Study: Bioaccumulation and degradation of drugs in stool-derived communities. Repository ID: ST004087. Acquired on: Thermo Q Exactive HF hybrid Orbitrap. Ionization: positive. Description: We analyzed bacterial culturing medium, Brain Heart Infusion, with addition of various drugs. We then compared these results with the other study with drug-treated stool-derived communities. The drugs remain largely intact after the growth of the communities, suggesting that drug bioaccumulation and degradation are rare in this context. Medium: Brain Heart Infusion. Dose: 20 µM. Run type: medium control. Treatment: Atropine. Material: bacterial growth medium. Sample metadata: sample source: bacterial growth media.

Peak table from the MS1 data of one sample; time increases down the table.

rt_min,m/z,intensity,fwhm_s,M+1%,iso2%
0.54,127.050,3.5e5,5,-,-
0.54,119.090,3.2e5,6,-,-
0.55,384.213,4.0e6,2,16,-
0.55,169.061,1.9e6,2,-,-
0.55,152.034,1.6e6,2,-,-
0.55,301.213,1.3e6,3,-,-
0.55,452.183,1.2e6,3,-,-
0.55,199.144,1.1e6,3,-,-
0.55,258.145,7.9e5,4,-,-
0.55,406.195,6.6e5,2,-,-
0.55,269.186,5.6e5,5,-,-
0.55,379.187,5.2e5,2,-,-
0.55,289.176,4.6e5,4,-,-
0.55,141.102,4.2e5,3,-,-
0.55,229.155,4.0e5,8,-,-
0.55,207.088,3.7e5,2,-,-
0.55,128.514,4.4e6,2,-,-
0.55,117.006,4.0e6,2,-,-
0.55,196.957,2.9e6,4,-,-
0.55,344.228,2.3e6,4,-,-
0.55,319.186,2.1e6,7,-,-
0.55,167.082,1.7e6,3,-,-
0.55,241.027,9.2e5,2,-,-
0.55,402.075,8.0e5,2,-,-
0.55,218.976,7.1e5,2,-,-
0.55,198.113,6.5e5,3,-,-
0.55,256.175,6.1e5,2,-,-
0.55,280.127,4.2e5,3,-,-
0.55,224.139,3.9e5,4,-,-
0.55,255.170,3.5e5,3,-,-
0.56,287.197,3.3e6,5,-,-
0.56,217.977,3.3e6,3,-,-
0.56,175.983,2.6e6,6,-,-
0.56,97.040,2.1e6,5,-,-
0.56,108.001,1.2e6,2,-,-
0.56,453.307,1.1e6,3,-,-
0.56,283.175,1.0e6,2,-,-
0.56,176.951,8.7e5,2,-,-
0.56,136.062,4.6e5,3,-,-
0.57,147.007,3.5e6,3,-,-
0.57,232.064,9.7e5,5,-,-
0.57,178.090,4.5e6,4,-,-
0.57,365.903,3.3e6,3,-,-
0.57,165.501,2.2e6,5,-,-
0.58,246.931,2.4e6,5,-,-
0.58,134.956,2.0e6,7,-,-
0.58,164.074,1.5e6,2,-,-
0.58,324.876,1.5e6,3,-,-
0.58,135.055,1.0e6,2,-,-
0.58,402.890,3.0e6,4,-,-
0.59,254.965,4.4e6,5,-,-
0.59,62.990,3.2e6,6,-,-
0.59,143.990,2.4e6,3,-,-
0.59,255.963,2.1e6,7,-,-
0.59,83.017,1.9e6,7,-,-
0.59,260.956,1.7e6,3,-,-
0.59,64.239,1.0e6,2,-,-
0.60,62.015,1.2e6,7,-,-
0.60,171.149,1.0e6,16,-,-
0.61,62.019,4.4e6,6,-,-
0.61,81.004,2.5e6,8,-,-
0.61,161.027,1.7e6,6,-,-
0.62,145.986,4.0e6,3,-,-
0.62,81.014,2.7e6,3,-,-
0.62,158.063,1.9e6,6,-,-
0.62,96.048,1.6e6,5,-,-
0.62,194.154,1.6e6,86,-,-
0.63,63.007,2.8e6,5,-,-
0.63,65.994,2.3e6,6,-,-
0.64,273.181,2.1e6,11,-,-
0.64,146.060,2.7e6,5,-,-
0.64,274.184,1.2e6,3,-,-
0.65,162.077,3.0e6,5,-,-
0.65,115.050,2.4e6,4,-,-
0.65,168.102,1.1e6,3,-,-
0.65,273.950,3.7e6,5,-,-
0.67,217.977,2.0e6,8,-,-
0.67,292.104,1.1e6,4,-,-
0.67,174.112,9.2e5,4,-,-
0.67,305.171,3.8e6,7,-,-
0.67,160.097,2.6e6,3,-,-
0.67,204.123,2.1e6,6,-,-
0.67,259.165,1.6e6,12,-,-
0.68,80.028,3.8e6,4,-,-
0.68,186.076,1.7e6,4,-,-
0.68,453.307,1.6e6,4,-,-
0.69,339.137,3.8e6,3,-,-
0.69,104.071,1.7e6,4,-,-
0.69,378.038,9.4e5,4,-,-
0.69,176.951,7.9e5,5,-,-
0.69,402.075,7.9e5,2,-,-
0.69,456.052,6.5e5,2,-,-
0.70,236.963,3.8e6,6,-,-
0.70,108.001,9.1e5,2,-,-
0.70,233.096,7.9e5,5,-,-
0.70,283.106,7.0e5,3,-,-
0.70,218.976,6.0e5,6,-,-
0.70,280.166,5.5e5,4,-,-
0.71,138.091,3.8e6,8,-,-
0.71,275.160,1.1e6,6,-,-
0.71,336.166,9.4e5,2,-,-
0.71,81.031,8.0e5,1,-,-
0.71,210.124,5.4e5,2,-,-
0.71,81.004,5.1e5,4,-,-
0.71,149.071,3.1e6,5,-,-
0.71,188.092,1.7e6,5,-,-
0.71,421.244,1.6e6,4,-,-
0.71,204.087,1.2e6,4,-,-
0.71,143.082,7.7e5,4,-,-
0.71,224.092,5.6e5,2,-,-
0.72,117.006,2.1e6,7,-,-
0.72,108.045,1.9e6,4,-,-
0.72,221.968,1.1e6,8,-,-
0.72,301.118,1.0e6,4,-,-
0.72,135.055,8.0e5,4,-,-
0.72,140.996,6.7e5,11,-,-
0.73,154.086,3.9e6,9,-,-
0.73,197.173,2.6e6,97,-,-
0.73,229.155,2.5e6,4,-,-
0.73,207.186,2.5e6,4,19,-
0.73,241.082,1.1e6,2,-,-
0.73,328.223,9.6e5,3,-,-
0.73,260.976,7.1e5,4,-,-
0.73,165.102,7.0e5,1,-,-
0.73,177.102,6.6e5,5,-,-
0.73,180.942,6.0e5,3,-,-
0.73,292.030,5.7e5,3,-,-
0.73,70.066,5.6e5,2,-,-
0.73,224.139,5.5e5,5,-,-
0.73,195.937,4.7e5,2,-,-
0.73,172.133,4.6e5,4,-,-
0.73,196.097,4.3e5,5,-,-
0.73,139.095,4.0e5,4,-,-
0.73,128.514,2.4e6,5,-,-
0.73,199.975,1.4e6,4,-,-
0.73,199.189,1.3e6,64,-,-
0.73,236.095,1.2e6,5,-,-
0.73,327.008,8.4e5,50,-,-
0.73,301.048,7.4e5,5,-,-
0.73,142.086,5.5e5,3,-,-
0.73,209.944,5.1e5,6,-,-
0.73,278.014,5.1e5,2,-,-
0.74,173.129,4.4e6,6,12,-
0.74,168.063,3.4e6,2,-,-
0.74,122.097,3.3e6,4,11,-
0.74,128.071,2.9e6,4,-,-
0.74,201.123,1.9e6,5,-,-
0.74,208.097,1.5e6,4,-,-
0.74,263.999,9.1e5,3,-,-
0.74,331.915,8.6e5,2,-,-
0.74,201.976,7.7e5,2,-,-
0.74,301.176,6.3e5,3,-,-
0.74,296.033,5.0e5,3,-,-
0.74,537.535,4.7e5,6,-,-
0.74,222.972,4.7e5,2,-,-
0.74,368.903,4.5e5,3,-,-
0.74,228.123,3.2e5,4,-,-
0.75,241.170,1.6e6,4,-,-
0.75,370.234,1.4e6,7,-,-
0.75,213.102,1.2e6,4,-,-
0.75,194.173,1.1e6,7,-,-
0.75,198.113,1.0e6,8,-,-
0.75,342.075,8.5e5,4,-,-
0.75,296.069,6.0e5,4,-,-
0.75,122.060,5.4e5,7,-,-
0.75,307.165,4.5e5,3,-,-
0.75,226.107,3.9e5,4,-,-
0.75,113.071,3.6e5,8,-,-
0.75,284.161,3.6e5,14,-,-
0.75,103.956,3.2e5,16,-,-
0.75,111.020,1.1e6,6,-,-
0.75,309.156,1.0e6,6,-,-
0.75,547.279,7.0e5,3,-,-
0.75,237.123,6.6e5,5,-,-
0.75,287.160,4.3e5,6,-,-
0.76,156.066,4.3e6,2,7,-
0.76,174.076,2.6e6,2,-,-
0.76,196.058,9.5e5,2,-,-
0.76,132.066,7.0e5,3,-,-
0.76,89.507,6.8e5,11,-,-
0.76,163.087,6.4e5,7,-,-
0.76,282.145,4.8e5,5,-,-
0.76,529.266,4.7e5,4,-,-
0.76,194.081,3.9e5,7,-,-
0.76,480.159,3.6e5,2,-,-
0.76,141.066,3.4e5,4,-,-
0.77,124.076,4.0e6,12,-,-
0.77,296.135,1.1e6,6,-,-
0.77,239.139,7.1e5,8,-,-
0.77,439.132,6.1e5,3,-,-
0.77,345.079,3.6e5,2,-,-
0.77,266.150,3.4e5,11,-,-
0.77,110.020,4.3e6,4,-,-
0.77,159.113,1.4e6,7,-,-
0.77,317.030,1.2e6,5,-,-
0.77,214.142,1.0e6,7,-,-
0.77,212.092,7.0e5,16,-,-
0.77,387.203,4.1e5,5,-,-
0.77,226.012,3.9e5,14,-,-
0.77,202.053,3.5e5,3,-,-
0.77,112.076,3.4e5,8,-,-
0.78,138.995,2.8e6,17,-,-
0.78,113.964,1.8e6,15,-,-
0.78,291.155,1.7e6,5,16,-
0.78,511.255,1.2e6,5,52,-
0.78,247.107,1.1e6,3,-,-
0.78,288.134,7.7e5,5,-,-
0.78,171.113,4.6e5,7,-,-
0.78,246.133,4.6e5,9,-,-
0.78,305.899,4.1e5,6,-,-
0.78,376.059,3.4e5,5,-,-
0.79,227.154,3.9e6,6,17,-
0.79,158.081,2.5e6,4,-,-
0.79,79.035,2.5e6,4,-,-
0.79,186.981,1.6e6,18,-,-
0.79,252.123,8.3e5,6,-,-
0.79,469.302,4.0e5,2,-,-
0.79,109.023,3.6e5,7,-,-
0.79,79.010,2.5e6,2,-,-
0.79,130.086,2.1e6,6,-,-
0.79,180.990,1.8e6,17,-,-
0.79,266.165,1.5e6,6,-,-
0.79,139.988,1.3e6,21,-,-
0.79,200.996,1.2e6,13,-,-
0.79,291.134,9.1e5,8,-,-
0.79,358.057,7.0e5,5,-,-
0.79,224.012,6.6e5,18,-,-
0.79,284.197,6.1e5,7,-,-
0.79,70.066,6.1e5,9,-,-
0.79,455.287,5.0e5,5,-,-
0.79,335.032,4.9e5,6,-,-
0.79,201.069,4.1e5,5,-,-
0.79,270.181,4.0e5,6,-,-
0.79,351.156,3.4e5,3,-,-
0.80,110.020,4.2e6,5,-,-
0.80,176.092,2.5e6,2,-,-
0.80,215.139,1.3e6,4,-,-
0.80,328.915,1.2e6,12,-,-
0.80,261.145,1.1e6,8,-,-
0.80,180.102,9.5e5,6,-,-
0.80,223.988,8.7e5,12,-,-
0.80,280.043,8.2e5,4,-,-
0.80,130.159,6.6e5,8,-,-
0.80,235.108,6.4e5,7,-,-
0.80,269.113,5.1e5,4,-,-
0.80,111.056,3.9e5,8,-,-
0.80,148.060,3.8e5,10,-,-
0.80,319.140,3.8e5,3,-,-
0.80,352.163,3.7e5,3,-,-
0.80,473.116,3.4e5,5,-,-
0.81,60.045,3.3e6,12,-,-
0.81,257.150,2.4e6,5,10,-
0.81,97.969,9.4e5,15,-,-
0.81,425.972,6.3e5,6,-,-
0.81,280.181,4.9e5,6,-,-
0.81,339.155,4.0e5,4,-,-
0.81,434.195,3.9e5,5,-,-
0.81,175.119,3.3e5,19,-,-
0.81,197.092,1.6e6,4,12,-
0.81,336.190,1.4e6,5,17,-
0.81,441.271,1.2e6,6,25,-
0.81,321.069,1.1e6,4,-,-
0.81,211.127,9.0e5,7,-,-
0.81,234.134,8.0e5,3,-,-
0.81,194.104,5.3e5,5,-,-
0.81,168.066,5.1e5,5,-,-
0.82,98.512,2.8e6,17,-,-
0.82,110.065,2.1e6,4,-,-
0.82,159.969,1.7e6,18,-,-
0.82,168.113,1.6e6,5,-,-
0.82,437.117,1.5e6,4,27,-
0.82,423.102,1.0e6,4,22,-
0.82,238.107,9.1e5,6,-,-
0.82,255.134,9.0e5,7,-,-
0.82,210.112,8.7e5,6,-,-
0.82,493.266,8.3e5,11,-,-
0.82,279.133,7.0e5,10,-,-
0.82,95.061,5.6e5,11,-,-
0.82,308.134,3.7e5,3,-,-
0.82,78.825,3.4e5,4,-,-
0.83,327.134,3.9e5,4,-,-
0.83,80.028,3.4e5,4,-,-
0.83,536.106,3.3e5,4,-,-
0.84,271.165,1.3e6,8,-,-
0.84,113.035,7.9e5,4,-,-
0.84,129.066,6.7e5,5,-,-
0.84,153.102,6.0e5,5,-,-
0.84,267.132,5.4e5,7,-,-
0.84,396.213,5.0e5,5,-,-
0.84,464.128,4.3e5,3,-,-
0.84,252.134,4.2e5,7,-,-
0.84,249.006,3.3e5,2,-,-
0.85,344.218,2.8e6,11,19,-
0.85,245.150,1.9e6,8,14,-
0.85,116.144,1.7e6,17,-,-
0.85,200.126,1.3e6,6,-,-
0.85,277.140,1.3e6,7,-,-
0.85,255.170,7.5e5,6,-,-
0.85,366.200,4.9e5,7,-,-
0.85,110.522,4.9e5,7,-,-
0.85,294.054,4.7e5,5,-,-
0.85,274.274,4.6e5,5,-,-
0.85,200.085,4.6e5,5,-,-
0.85,210.128,4.2e5,2,-,-
0.85,152.143,3.7e5,5,-,-
0.85,267.169,3.5e5,7,-,-
0.86,197.111,2.4e6,6,-,-
0.86,299.033,1.7e6,5,12,-
0.86,152.071,1.2e6,9,-,-
0.86,192.069,1.2e6,7,-,-
0.86,285.017,1.2e6,5,-,-
0.86,63.998,1.1e6,9,-,-
0.86,340.059,9.0e5,5,-,-
0.86,480.155,8.5e5,4,-,-
0.86,143.082,7.2e5,5,-,-
0.86,328.177,7.2e5,5,-,-
0.86,192.077,6.8e5,7,-,-
0.86,187.108,6.4e5,6,-,-
0.86,252.084,5.3e5,4,-,-
0.86,515.286,3.7e5,6,-,-
0.86,285.144,4.3e5,8,-,-
0.86,179.079,4.2e5,4,-,-
0.87,115.087,1.6e6,5,-,-
0.87,305.113,5.3e5,8,-,-
0.88,280.038,5.9e5,4,-,-
0.88,272.164,1.9e6,9,19,-
0.88,509.181,1.3e6,4,24,-
0.88,477.244,1.2e6,4,26,-
0.88,466.141,1.1e6,5,22,-
0.88,326.043,1.0e6,5,-,-
0.88,491.259,5.2e5,6,-,-
0.88,239.103,4.8e5,7,-,-
0.88,360.019,3.7e5,6,-,-
0.88,545.157,3.2e5,4,-,-
0.89,99.056,3.1e6,5,6,-
0.89,74.097,2.7e6,8,-,-
0.89,172.097,1.5e6,9,-,-
0.89,328.059,1.3e6,6,-,-
0.89,74.523,1.1e6,7,-,-
0.89,398.022,1.0e6,6,-,-
0.89,266.090,9.2e5,4,-,-
0.89,177.139,8.6e5,10,-,-
0.89,74.525,7.5e5,7,-,-
0.89,337.139,7.3e5,5,-,-
0.89,324.093,4.5e5,2,-,-
0.89,579.143,3.7e5,4,-,-
0.89,481.139,3.6e5,5,-,-
0.89,237.135,3.3e5,7,-,-
0.89,288.192,3.3e5,10,-,-
0.90,252.150,1.2e6,7,20,69
0.90,245.096,1.1e6,2,-,-
0.90,105.070,9.2e5,7,-,-
0.90,141.102,9.2e5,6,-,-
0.90,455.262,9.1e5,5,-,-
0.90,209.129,7.7e5,6,-,-
0.90,284.101,5.7e5,7,-,-
0.90,171.076,4.5e5,6,-,-
0.90,369.086,4.4e5,6,-,-
0.90,141.066,3.3e5,13,-,-
0.90,268.166,1.4e6,8,19,-
0.91,233.103,7.8e5,6,-,-
0.91,179.045,3.4e5,5,-,-
0.92,183.095,3.3e6,6,-,-
0.92,114.055,3.2e6,7,6,-
0.92,170.081,2.0e6,7,-,-
0.92,257.165,1.7e6,8,20,-
0.92,323.080,1.5e6,6,-,-
0.92,524.181,9.5e5,5,34,-
0.92,379.106,7.3e5,4,-,-
0.92,223.181,6.5e5,6,-,-
0.92,127.050,5.1e5,6,-,-
0.92,375.067,4.9e5,6,-,-
0.92,467.287,4.4e5,9,-,-
0.92,243.148,3.6e6,8,-,-
0.92,470.261,1.9e6,4,21,-
0.92,131.082,1.9e6,6,-,-
0.92,539.240,8.8e5,3,-,-
0.92,469.277,5.9e5,4,-,-
0.92,113.108,5.2e5,9,-,-
0.92,323.127,4.3e5,5,-,-
0.92,525.224,3.6e5,3,-,-
0.93,589.334,3.9e5,6,-,-
0.94,274.119,6.5e5,8,-,-
0.94,539.180,5.7e5,4,-,-
0.94,153.064,4.1e5,4,-,-
0.94,209.118,4.1e5,4,-,-
0.94,485.260,3.4e5,3,-,-
0.94,338.080,2.3e6,5,15,-
0.94,215.070,8.4e5,5,-,-
0.94,305.161,3.3e5,5,-,-
0.95,249.135,1.0e6,8,-,-
0.95,201.991,9.6e5,4,-,-
0.95,266.052,5.6e5,4,-,-
0.95,487.259,4.7e5,6,-,-
0.96,116.071,2.9e6,7,8,-
0.96,282.120,2.3e6,6,12,-
0.96,210.114,1.5e6,5,-,-
0.96,238.134,1.5e6,8,-,-
0.96,238.119,7.9e5,7,-,-
0.96,199.087,6.6e5,8,-,-
